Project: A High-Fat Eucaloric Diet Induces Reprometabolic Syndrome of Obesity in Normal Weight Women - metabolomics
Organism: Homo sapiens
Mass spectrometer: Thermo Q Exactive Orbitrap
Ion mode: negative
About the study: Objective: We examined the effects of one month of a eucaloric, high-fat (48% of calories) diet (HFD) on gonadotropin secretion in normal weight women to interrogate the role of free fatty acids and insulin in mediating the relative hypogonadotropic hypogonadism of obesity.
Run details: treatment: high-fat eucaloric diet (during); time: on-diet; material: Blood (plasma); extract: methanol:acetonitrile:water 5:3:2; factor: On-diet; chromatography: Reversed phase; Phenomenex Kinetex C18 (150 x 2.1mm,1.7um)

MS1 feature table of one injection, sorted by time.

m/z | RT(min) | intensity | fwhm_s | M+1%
96.055 | 0.71 | 1.8e4 | 35 | -
144.998 | 0.72 | 1.4e4 | 6 | -
117.003 | 0.73 | 1.7e4 | 6 | -
96.976 | 0.73 | 9.9e4 | 4 | -
176.043 | 0.73 | 7.5e4 | 10 | -
148.988 | 0.73 | 5.3e4 | 6 | -
74.960 | 0.73 | 5.3e4 | 13 | -
198.954 | 0.73 | 3.5e4 | 6 | -
118.950 | 0.73 | 2.3e4 | 11 | -
76.957 | 0.73 | 2.3e4 | 10 | -
94.976 | 0.73 | 2.2e4 | 5 | -
213.879 | 0.73 | 1.6e4 | 8 | -
351.013 | 0.73 | 1.6e4 | 8 | -
186.973 | 0.74 | 3.5e4 | 6 | -
145.032 | 0.74 | 1.2e4 | 6 | -
216.853 | 0.76 | 7.0e4 | 15 | -
168.910 | 0.76 | 2.8e4 | 16 | -
152.970 | 0.76 | 2.0e4 | 9 | -
210.921 | 0.76 | 1.8e4 | 39 | -
306.961 | 0.76 | 1.2e4 | 4 | -
192.911 | 0.78 | 5.5e4 | 33 | -
222.976 | 0.78 | 2.3e4 | 17 | -
294.831 | 0.78 | 2.2e4 | 13 | -
369.983 | 0.78 | 2.2e4 | 12 | -
217.854 | 0.78 | 1.8e4 | 15 | -
273.891 | 0.78 | 1.6e4 | 5 | -
180.965 | 0.78 | 1.3e4 | 15 | -
161.056 | 0.78 | 1.3e4 | 5 | -
222.049 | 0.78 | 1.3e4 | 8 | -
202.987 | 0.78 | 1.3e4 | 4 | -
195.905 | 0.78 | 1.8e5 | 24 | -
96.976 | 0.78 | 1.1e5 | 3 | -
196.902 | 0.78 | 3.6e4 | 10 | -
210.901 | 0.78 | 1.6e4 | 14 | -
236.992 | 0.78 | 1.2e4 | 6 | -
263.104 | 0.80 | 3.0e4 | 6 | -
127.977 | 0.80 | 1.2e4 | 19 | -
132.922 | 0.81 | 1.2e5 | 20 | -
238.870 | 0.81 | 4.7e4 | 44 | -
116.923 | 0.81 | 2.6e4 | 11 | -
